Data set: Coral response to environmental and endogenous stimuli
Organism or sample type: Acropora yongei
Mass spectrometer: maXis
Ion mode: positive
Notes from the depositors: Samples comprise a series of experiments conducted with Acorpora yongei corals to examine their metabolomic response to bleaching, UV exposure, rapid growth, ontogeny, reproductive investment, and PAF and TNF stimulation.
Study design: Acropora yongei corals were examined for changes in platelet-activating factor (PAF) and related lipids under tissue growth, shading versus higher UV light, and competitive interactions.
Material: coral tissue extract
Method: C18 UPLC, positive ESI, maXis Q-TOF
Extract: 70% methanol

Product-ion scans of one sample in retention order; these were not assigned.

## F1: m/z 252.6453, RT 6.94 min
118.9218 47
123.1162 8
136.9329 100
137.9415 11
138.9314 9
152.9442 9
154.9425 29
159.9434 10
169.9124 8
169.9305 9
172.9511 13
174.9523 13
186.9231 9
192.9586 20
205.9372 10
221.9414 10
230.9915 8
234.9358 12

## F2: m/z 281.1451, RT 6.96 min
118.9241 19
136.9337 33
154.9458 34
170.9166 100
175.9127 21
180.9109 32
190.0569 19
192.9652 21
194.9385 20
203.9173 18
209.9289 28
214.9473 20
218.9451 18
224.9458 19
226.9441 23
243.9380 18
248.9606 26
249.9798 20

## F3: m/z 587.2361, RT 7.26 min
123.0787 14
272.9414 14
276.8978 15
365.1384 16
405.2981 24
442.5272 16
453.0807 14
460.7677 15
486.0007 17
486.1982 16
489.8208 14
539.1313 17
540.7637 15
543.2339 27
546.2384 14
555.4305 16
585.7284 15
587.2293 100

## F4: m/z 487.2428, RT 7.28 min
161.1359 6
181.0492 6
194.9329 5
197.0460 7
221.1148 8
231.0669 7
240.0711 5
267.0924 6
316.8572 6
340.3533 5
367.1951 100
367.2595 6
368.1992 40
369.1927 6
383.1953 6
403.1293 6
419.1731 7
438.2254 8

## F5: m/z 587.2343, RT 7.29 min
140.9518 16
183.0879 16
184.0751 20
190.1144 17
204.1474 18
311.2988 15
335.2253 16
390.2987 14
391.6760 17
393.2412 14
424.3227 17
464.9678 16
469.2173 15
475.3240 14
499.2515 14
511.2092 18
544.2510 21
587.2259 100

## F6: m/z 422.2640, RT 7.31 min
150.0512 17
151.0744 19
163.0769 18
204.8903 17
220.8840 19
220.9402 18
221.1226 22
225.0562 21
256.9744 20
286.2646 19
291.1576 17
295.2108 22
309.2026 19
313.2086 17
385.2621 32
403.2838 100
404.2793 37
415.7818 21

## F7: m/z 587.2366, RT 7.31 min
158.9682 12
184.0769 27
230.9339 14
301.0508 16
306.0611 11
317.2045 12
339.2271 11
349.2145 13
371.0181 16
386.1774 13
408.2964 14
438.9464 11
463.1415 18
465.1652 12
483.2068 12
500.7958 17
543.2435 22
587.2299 100

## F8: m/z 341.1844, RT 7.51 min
108.9993 9
111.9814 9
119.0179 12
157.0969 9
165.0249 18
183.0397 18
185.0476 10
193.0546 12
197.0521 10
202.0499 9
205.0551 20
211.0689 17
223.0666 14
229.0732 11
239.0808 10
241.0747 11
263.0916 19
341.1807 100

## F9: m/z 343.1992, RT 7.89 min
91.0572 8
105.0041 13
105.0719 12
110.9772 12
119.0866 16
121.1027 9
123.1183 9
132.0936 9
132.9963 10
153.0198 15
163.0184 9
163.1505 12
191.0360 8
195.0774 9
205.0568 14
225.0383 15
241.0774 9
343.1959 100

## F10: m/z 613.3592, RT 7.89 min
121.1019 28
143.0849 21
149.0632 30
149.0967 22
163.0777 21
163.1102 29
173.1324 21
181.1212 27
199.1533 30
211.1471 54
221.1270 22
225.1650 33
237.1639 26
251.1078 24
319.2063 49
339.1975 24
553.3318 100
554.3317 24

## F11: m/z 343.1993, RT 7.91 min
91.0529 74
108.9965 73
123.0676 82
134.9335 88
145.0283 90
165.0272 85
169.0444 73
175.1560 69
183.0336 77
193.0572 100
197.0644 72
207.0296 68
211.0319 71
212.0710 76
217.0558 83
226.0546 72
259.0955 71
298.1711 69

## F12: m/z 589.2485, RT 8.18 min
177.1316 17
184.0745 23
249.0716 16
249.1533 16
277.1706 18
280.9126 20
295.1990 18
320.9050 22
394.2206 18
394.7542 17
405.2980 16
407.8180 22
442.1211 19
486.7849 18
487.2474 17
533.2409 24
543.2191 22
589.2437 100

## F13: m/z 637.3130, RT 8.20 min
161.0628 9
163.0211 9
226.9500 13
231.9059 8
243.1369 7
295.1069 9
319.2318 9
327.2357 10
338.2640 7
393.0911 40
469.1099 8
494.8152 7
525.1732 21
526.1955 8
572.6915 8
581.2446 100
582.2430 25
637.3104 26

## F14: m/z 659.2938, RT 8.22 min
125.0962 13
157.1021 17
307.2220 11
318.8624 17
343.1094 22
385.8457 15
428.8490 15
460.8708 13
469.8002 11
475.8196 14
476.7577 11
524.8384 12
530.7776 14
543.8231 12
610.1769 14
613.8498 16
656.8386 15
659.2890 100

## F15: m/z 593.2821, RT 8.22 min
232.9285 9
249.1536 8
261.1758 10
278.2177 7
295.1534 8
301.1445 8
314.2134 8
335.2222 9
367.1152 9
385.0994 8
491.2186 10
507.4993 11
533.2507 14
534.2513 12
540.7227 8
567.0954 8
590.2404 13
593.2735 100

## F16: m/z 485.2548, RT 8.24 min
121.1019 25
211.1564 21
222.0572 21
267.1173 20
313.1483 90
315.1602 34
316.1662 43
321.0511 32
333.1697 27
333.2408 20
338.1398 28
347.1426 100
348.1517 51
348.6611 21
356.1456 23
357.1589 20
460.7939 20
485.2512 28

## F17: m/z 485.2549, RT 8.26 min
183.0684 20
217.1964 20
219.0558 39
228.0590 34
261.0283 26
266.1180 56
313.1447 91
314.1530 29
315.1678 100
316.1644 51
331.1582 39
332.2404 22
333.1696 26
333.2426 31
347.1427 60
348.1548 56
382.8485 21
485.2546 65

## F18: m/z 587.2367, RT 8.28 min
158.9630 18
197.9759 20
308.9154 16
424.1584 20
481.1966 17
482.1993 20
483.2163 45
484.2117 22
500.2006 23
511.2112 100
513.2180 24
527.2042 80
528.2020 16
541.3091 18
542.2680 27
543.2399 62
544.2381 45
545.2422 54

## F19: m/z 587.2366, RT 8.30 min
133.1020 2
455.2206 3
481.2018 3
482.2054 5
483.2186 3
484.2210 5
499.2029 2
511.2163 6
512.2150 4
517.2650 2
520.1522 2
527.2056 8
528.2113 6
529.2179 2
543.2381 10
544.2443 5
545.2407 3
587.2288 100

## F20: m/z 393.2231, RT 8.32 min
147.0364 23
149.0259 30
156.9772 21
180.0572 22
183.0066 21
187.0291 29
189.0060 32
196.1157 21
239.0948 21
256.1058 19
263.1259 19
307.1315 57
309.1508 48
311.1667 100
313.2079 36
327.1677 21
329.1796 76
348.2007 24

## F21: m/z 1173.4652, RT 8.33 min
527.2112 8
528.2719 11
587.2276 100
588.2280 81
589.2394 8
590.2131 9
590.2352 6
591.0917 9
591.4740 6
963.6548 7
996.6697 6
1023.3405 8
1047.7272 7
1050.7312 6
1055.1742 7
1056.9398 9
1073.2355 9
1117.9874 7

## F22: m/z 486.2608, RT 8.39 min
135.1139 14
195.1137 16
205.1184 14
211.0521 17
238.1510 15
259.1981 13
272.0774 15
315.1653 100
316.1726 17
321.0490 13
324.2364 13
333.1852 15
333.2465 14
333.2693 15
348.1521 49
354.2085 16
397.8287 14
484.2606 13

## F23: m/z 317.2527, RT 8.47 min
91.0560 36
93.0717 35
105.0722 61
107.0865 42
109.1046 36
117.0724 30
119.0864 90
121.1026 29
131.0870 100
133.1031 69
135.1202 39
143.0894 49
145.1025 52
157.1020 42
161.1353 33
173.1353 28
187.1515 33
201.1639 30

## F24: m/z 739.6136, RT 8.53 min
184.0770 22
221.0531 11
226.9565 14
244.9870 10
262.9219 11
265.9803 11
327.8987 10
331.9002 11
337.1964 11
341.3018 11
357.1289 10
381.2981 100
382.2995 22
455.8858 15
509.3167 10
559.7735 12
604.3754 11
665.8359 10

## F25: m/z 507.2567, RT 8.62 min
91.0552 14
133.1117 12
136.1334 12
199.0104 12
227.0456 12
259.2006 14
275.1052 12
278.2149 12
329.1468 12
331.1338 100
332.1351 13
333.2424 12
334.2434 15
355.1536 12
357.1518 100
358.1488 23
359.1531 22
440.3270 14

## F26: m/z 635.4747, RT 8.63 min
121.1038 24
129.0582 21
133.1030 18
135.1171 27
137.0965 16
145.1013 18
161.1351 38
163.1509 16
171.1212 18
173.1355 19
175.1496 20
185.1317 18
243.2103 16
267.2114 19
285.2245 16
333.2407 100
335.2567 28
359.2556 26

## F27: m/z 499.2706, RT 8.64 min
117.0710 6
145.0524 7
161.1327 13
226.9497 11
315.1614 43
316.1668 9
317.1652 6
333.1747 7
333.2448 9
341.1776 100
342.1808 39
348.1530 23
348.6576 8
357.1503 9
359.1872 8
361.1615 13
361.6559 18
499.2637 16

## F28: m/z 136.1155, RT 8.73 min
103.0542 12
105.0591 16
106.0656 28
107.0952 13
118.0702 13
120.0841 40
121.0899 100
122.0929 26
132.0958 13
134.0995 36
136.1131 28

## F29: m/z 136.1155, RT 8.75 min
94.0662 18
104.0526 12
106.0657 46
107.0664 10
115.0506 16
117.0604 14
120.0818 77
121.0899 100
122.0932 24
123.1029 16
134.0998 34
134.1648 7
136.1145 41

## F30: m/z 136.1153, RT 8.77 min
91.0574 18
93.0604 6
94.0691 7
96.0834 5
105.0765 9
106.0676 33
107.0749 9
117.0607 8
118.0640 9
119.0717 9
120.0814 57
121.0895 100
122.0346 4
122.0947 28
132.0779 9
134.0989 9
136.1132 35

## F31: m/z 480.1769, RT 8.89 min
104.9724 6
135.0030 6
153.0206 6
173.0391 6
218.8886 19
220.8872 16
228.8876 10
229.8919 7
230.8796 8
238.1143 6
270.9495 9
301.1949 26
302.1941 8
303.1920 36
439.1442 100
440.1482 23
441.1416 49
442.1425 7

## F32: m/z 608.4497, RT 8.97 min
121.1007 43
133.1038 28
135.1169 36
145.1016 47
147.1188 29
159.1183 38
161.1349 50
163.1471 26
175.1440 29
189.1652 29
197.1351 33
200.9546 32
241.1952 28
258.1927 29
259.2079 39
331.2279 42
333.2448 100
547.2694 29

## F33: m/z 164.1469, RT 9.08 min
103.0523 13
107.0748 13
118.0639 12
120.0791 13
130.0477 14
134.0984 100
135.1051 73
136.1077 15
136.8196 7
146.0800 11
146.0959 12
148.1125 12
149.1228 21
151.1357 15
162.1279 17
164.1457 25

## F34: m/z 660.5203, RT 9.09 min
97.1003 14
148.0107 13
226.9491 12
262.2554 71
263.2532 23
280.2657 16
329.2477 14
416.1923 13
500.4845 56
501.2374 12
501.4845 46
502.4914 15
518.4925 100
519.4979 56
520.4904 21
521.5151 14
598.4498 21
599.4664 14

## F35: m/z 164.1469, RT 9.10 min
80.9800 15
92.0512 11
94.0631 13
102.9330 13
106.0720 14
119.0626 10
120.0824 23
121.0830 20
126.9995 8
134.0983 100
135.1051 76
136.1080 17
137.1361 14
146.0774 14
147.1012 18
148.1090 16
149.1205 22
164.1432 19

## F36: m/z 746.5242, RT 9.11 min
200.9468 4
203.1788 3
226.9479 3
270.9804 3
271.9884 3
336.9270 4
359.2599 3
362.9167 3
375.8791 5
379.9025 3
404.9084 8
414.9095 3
451.2605 4
472.7802 3
493.8321 3
571.8670 3
744.4883 3
746.5176 100

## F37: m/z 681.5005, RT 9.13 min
120.9688 26
164.0085 100
200.9556 15
226.9520 17
228.9571 20
242.9225 18
347.2943 15
393.2884 14
410.8214 16
540.4733 43
541.4713 58
558.4804 35
565.3041 24
619.7647 14
638.4594 28
639.4461 26
678.5663 22
681.4919 41

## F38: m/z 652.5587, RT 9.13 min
158.9689 55
190.1747 47
199.0973 45
200.9516 91
203.0683 50
207.1774 70
226.9501 100
227.1268 47
242.9276 45
244.9792 83
267.2654 47
285.3056 52
309.2122 77
413.2856 45
449.2426 98
451.4255 61
650.4106 64
650.5275 57

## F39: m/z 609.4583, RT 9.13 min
106.0761 22
121.1047 16
133.1065 21
135.1182 19
147.1111 26
151.1159 26
163.1174 17
174.1511 15
175.1519 28
200.9537 100
259.2085 21
270.9752 15
333.2403 44
335.2569 19
517.4019 24
576.9182 19
607.3662 16
609.4573 19

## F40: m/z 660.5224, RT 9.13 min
119.0887 15
168.1424 17
262.2572 48
263.2565 15
264.1296 15
280.2644 18
282.2883 17
321.2043 17
334.3094 25
409.2175 15
500.4821 75
501.4760 30
502.4806 18
518.4885 100
519.4935 48
520.4907 19
603.7087 16
657.3983 15

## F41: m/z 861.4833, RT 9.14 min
106.9511 21
159.1162 20
184.0849 13
200.9581 19
270.9753 16
283.1014 15
419.1973 13
539.2601 13
557.2935 14
572.8622 22
609.7234 15
670.1859 14
747.5420 27
789.5671 19
793.4889 100
794.4921 73
795.4843 36
857.5643 13

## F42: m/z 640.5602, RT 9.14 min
122.0738 32
123.1227 31
130.9865 33
185.1314 32
221.1543 36
262.2550 47
269.2025 32
287.2047 36
297.2058 100
298.2120 58
303.1978 31
308.1884 31
352.2594 30
365.2484 30
456.8242 41
499.4514 40
518.4939 74
638.5352 88

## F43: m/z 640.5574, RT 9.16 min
95.0832 8
135.1001 7
144.1034 8
145.1015 8
175.1482 7
296.1883 9
297.2046 25
298.2112 13
300.2333 7
304.2606 12
352.2450 9
366.2538 8
465.3203 7
488.8922 8
518.4861 7
630.9734 7
638.5318 7
640.5543 100

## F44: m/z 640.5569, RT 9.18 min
95.0890 6
95.1026 5
123.1185 6
144.1048 7
145.0979 6
165.1037 6
177.1667 5
195.1786 7
197.1260 5
216.9211 6
237.1051 6
267.2689 6
297.2083 49
358.2880 5
457.2761 5
500.4864 7
638.5431 11
640.5510 100

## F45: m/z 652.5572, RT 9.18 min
165.1651 8
179.1505 8
200.9472 8
207.1792 7
242.9167 10
243.9414 7
265.1304 10
268.2700 8
310.9376 9
368.2768 11
369.1771 8
383.3945 8
432.9593 8
449.9560 11
522.3745 8
563.7826 9
605.1140 8
652.5505 100

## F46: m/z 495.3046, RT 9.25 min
135.0145 19
158.9632 18
179.1424 20
226.9495 9
295.8903 5
307.8047 12
318.7822 12
319.7832 15
331.8962 14
354.9580 8
381.7517 8
408.7820 16
409.1577 20
424.3231 17
473.7854 9
475.1726 7
495.2984 100

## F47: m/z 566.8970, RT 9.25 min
107.0892 19
153.0574 19
158.9660 35
171.1208 15
174.9401 16
184.0744 25
200.9500 20
226.9538 100
227.9600 28
230.9340 15
244.9650 16
258.8938 17
282.2887 15
390.8496 15
406.8222 19
410.8179 18
496.3081 18
565.3191 17

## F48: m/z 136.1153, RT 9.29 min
93.0680 4
95.0832 7
104.0508 10
106.0654 28
107.0728 8
108.0408 10
108.0925 12
115.0560 8
116.0700 8
118.0726 8
119.0711 8
120.0823 88
121.0904 100
121.1151 7
122.0890 20
132.0824 7
134.0990 40
136.1141 57

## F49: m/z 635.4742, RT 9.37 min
133.1021 22
149.1338 18
158.9667 28
171.1157 20
175.1509 18
185.8934 22
187.1491 19
212.2219 23
226.9540 100
227.9478 38
231.1459 21
267.2116 22
286.9422 20
297.2030 18
333.2332 30
361.3042 19
362.9231 30
451.8239 18

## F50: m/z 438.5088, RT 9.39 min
121.0646 5
133.0882 6
177.0919 6
186.2149 4
200.0284 3
214.2502 3
237.1171 4
240.2656 5
242.2903 7
244.8870 4
262.9054 6
284.3056 7
336.1881 5
338.2529 5
347.2723 3
372.1653 4
380.3802 4
438.5022 100

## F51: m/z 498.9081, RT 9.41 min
90.9795 16
104.9967 13
128.9605 14
158.9651 100
162.0518 17
162.9447 13
171.0114 14
185.0936 13
226.9506 61
253.1397 13
263.1345 17
300.9334 13
340.8675 14
341.1946 12
403.3252 16
442.3722 15
454.3608 14
497.2437 16

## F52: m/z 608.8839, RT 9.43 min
130.0115 15
135.0053 44
177.0127 14
194.0839 13
200.9540 100
201.9589 18
226.9497 17
251.1271 13
268.9556 20
270.9827 13
336.9257 50
350.1342 13
400.2660 18
449.8084 16
453.2083 15
462.1020 14
475.2509 13
488.8175 16

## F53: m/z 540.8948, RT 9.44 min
128.1461 16
135.0050 35
198.9380 18
200.9536 100
201.9528 18
202.9597 17
216.9270 18
226.9564 14
268.1266 13
285.2356 13
286.2516 13
336.9223 16
359.8456 17
364.8575 13
413.2258 13
453.1574 16
474.8692 15
539.3351 14

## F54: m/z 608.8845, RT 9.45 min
135.0026 36
158.9610 12
169.0861 13
200.9536 100
226.9530 16
235.1297 12
240.1364 12
241.1892 12
270.9839 18
276.2660 10
336.3054 11
336.9257 16
365.3025 11
378.9227 12
404.8301 12
463.5022 11
587.4500 11
606.4084 10

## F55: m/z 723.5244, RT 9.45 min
226.9478 32
227.9530 15
263.0801 16
268.9649 19
270.9764 15
274.1728 19
366.9095 19
402.8784 18
420.8951 18
439.8317 19
466.8975 15
471.8343 15
481.8337 18
488.8574 19
530.8832 18
547.9103 18
685.4174 17
723.5154 100

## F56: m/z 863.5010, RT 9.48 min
135.0076 15
148.9637 13
158.9682 14
226.9540 14
242.9290 13
243.9475 13
404.9018 17
467.9813 16
473.9111 16
476.9051 12
558.2908 14
667.7521 15
682.2969 17
708.7800 17
765.5533 13
795.5001 100
796.4998 66
817.4911 20

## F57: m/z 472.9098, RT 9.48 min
132.9918 10
135.0027 25
158.9683 15
200.9537 100
205.0785 13
222.1935 10
223.0665 10
265.9670 13
270.9805 20
307.1102 10
336.9258 11
337.2290 15
398.8814 12
413.2660 11
414.2619 15
435.8128 12
457.3781 11
471.3866 14

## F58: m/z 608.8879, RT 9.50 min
135.1184 31
158.9662 35
174.9504 12
175.1505 13
200.9531 100
261.2685 18
266.9184 15
268.9577 13
276.2719 12
277.9350 13
334.8936 15
335.2495 18
336.9252 15
341.0106 14
353.2424 13
391.2151 13
487.3305 13
555.4393 14

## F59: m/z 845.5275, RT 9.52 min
158.9644 16
184.0714 11
200.9551 18
201.1697 12
226.9529 19
362.9319 10
378.9062 14
416.8779 14
507.1574 11
543.2934 15
544.3138 11
571.8622 10
574.8119 13
647.4806 11
780.5582 11
809.3931 11
836.8789 10
845.5182 100

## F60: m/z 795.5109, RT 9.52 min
139.8364 21
184.0742 100
185.0746 33
186.0803 18
381.3001 19
434.8778 32
436.1819 17
458.8553 18
491.2571 22
493.2617 19
517.2734 17
587.5352 17
654.8493 18
737.3270 21
737.4894 72
775.2075 18
787.9930 22
793.6230 34

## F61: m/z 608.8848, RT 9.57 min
129.9911 16
135.0054 15
158.9602 12
200.9535 100
226.9530 47
228.9666 18
268.9492 12
270.9798 12
336.9263 11
364.8423 19
369.2002 13
381.1923 11
413.2542 17
433.3322 16
516.8539 11
576.8812 15
606.3896 14
607.3242 11

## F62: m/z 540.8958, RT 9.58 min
135.0064 35
158.9660 9
197.9736 8
200.9529 100
226.9504 8
249.1662 9
268.9518 7
270.9758 9
294.9465 19
313.3005 12
341.2025 10
368.8714 8
434.1612 9
467.3044 13
475.3205 11
530.7501 8
537.7927 8
539.3815 10

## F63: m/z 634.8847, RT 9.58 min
128.9607 10
158.9669 17
167.1044 9
210.1166 9
226.9525 100
227.9548 8
275.1292 9
288.9212 8
294.9534 11
311.3450 12
322.1617 10
362.9167 13
426.2565 9
427.3173 10
487.4107 11
510.8044 10
568.3710 9
576.3651 8

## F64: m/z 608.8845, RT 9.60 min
129.9866 11
135.0023 10
169.0498 9
175.9631 8
197.9849 9
200.9539 100
200.9840 10
201.9557 11
226.9509 17
260.2472 8
271.9694 9
278.9153 9
317.8931 9
335.2514 8
336.9241 8
449.4203 9
474.8911 9
506.8809 10

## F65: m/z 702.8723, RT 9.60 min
135.0239 13
158.9624 32
159.9687 13
200.9538 23
221.1330 12
226.9530 100
227.9595 13
242.9231 12
247.9113 12
249.1600 14
253.1402 16
294.9448 17
362.9309 18
413.2760 14
429.3273 14
431.9208 15
468.5072 14
487.4108 15

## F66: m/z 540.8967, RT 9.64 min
135.0072 10
158.9661 17
197.9795 11
200.9519 100
226.9537 11
265.9514 11
269.0141 11
270.9780 9
284.2957 9
294.9503 9
310.9066 9
329.1147 9
336.9447 18
344.8483 11
413.1536 13
424.8940 11
538.2273 10
539.3544 12

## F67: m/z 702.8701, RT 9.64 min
158.9619 13
200.9560 11
226.9524 100
227.9592 12
228.9518 14
294.9361 20
315.9130 13
362.9235 35
363.9234 12
430.9290 13
432.8837 11
440.9012 15
448.9653 17
498.8885 11
515.8732 13
519.1373 14
623.3690 11
647.8375 15

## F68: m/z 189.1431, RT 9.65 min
93.0720 12
106.0744 14
108.0864 13
118.9675 13
120.0793 19
130.9619 21
133.0082 11
134.0982 65
135.1007 11
146.0995 15
149.1216 100
156.0763 9
157.0873 13
159.0966 43
172.0962 17
172.1145 9
174.0808 12
189.1394 16

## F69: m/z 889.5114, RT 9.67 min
135.0076 13
158.9646 21
217.9307 16
226.9530 18
336.9297 23
395.9143 11
401.1586 13
438.2054 11
477.9362 11
582.8958 12
583.2706 13
583.7754 12
819.6074 11
821.5213 100
821.9279 13
822.5169 77
822.6241 13
823.5300 27

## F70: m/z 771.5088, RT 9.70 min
129.9909 13
132.1097 14
158.9708 20
184.0705 53
226.9522 100
228.9543 13
362.9248 19
430.9153 44
430.9571 12
448.2392 13
451.8743 16
526.8413 13
564.8033 15
618.7848 16
636.2078 15
768.6894 13
768.9929 18
771.5020 44

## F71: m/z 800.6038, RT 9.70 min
104.1075 17
133.1020 17
135.0052 15
218.0715 17
226.9507 34
261.2173 16
265.9799 19
336.2757 16
336.9237 18
394.8809 18
468.3816 17
497.3061 17
532.8514 17
601.1645 16
669.7281 15
737.4776 18
738.4922 22
800.6086 100

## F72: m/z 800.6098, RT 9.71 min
123.9412 10
178.1129 8
201.0542 9
211.1503 8
226.9531 21
226.9890 10
266.9609 9
270.9754 11
326.9043 9
336.9328 8
498.9004 8
530.8528 9
534.8560 9
653.9793 9
738.4945 15
739.4988 8
797.5930 8
800.6013 100

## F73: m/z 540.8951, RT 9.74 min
129.9918 16
132.9643 12
135.0021 16
136.0107 12
155.0682 14
158.9643 35
176.9994 14
197.9707 15
200.9532 100
201.9499 15
226.8723 11
226.9482 12
270.9773 12
293.1717 10
336.9368 14
382.3002 12
464.8568 10
538.5865 11

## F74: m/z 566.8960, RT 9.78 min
158.9655 51
173.0813 13
197.0838 10
215.0256 13
226.8570 13
226.9516 100
227.0039 17
227.9622 10
230.9307 12
268.2663 11
271.1161 13
294.9459 10
297.0619 11
310.3022 11
344.8471 11
497.3855 20
564.6335 9
565.3203 13
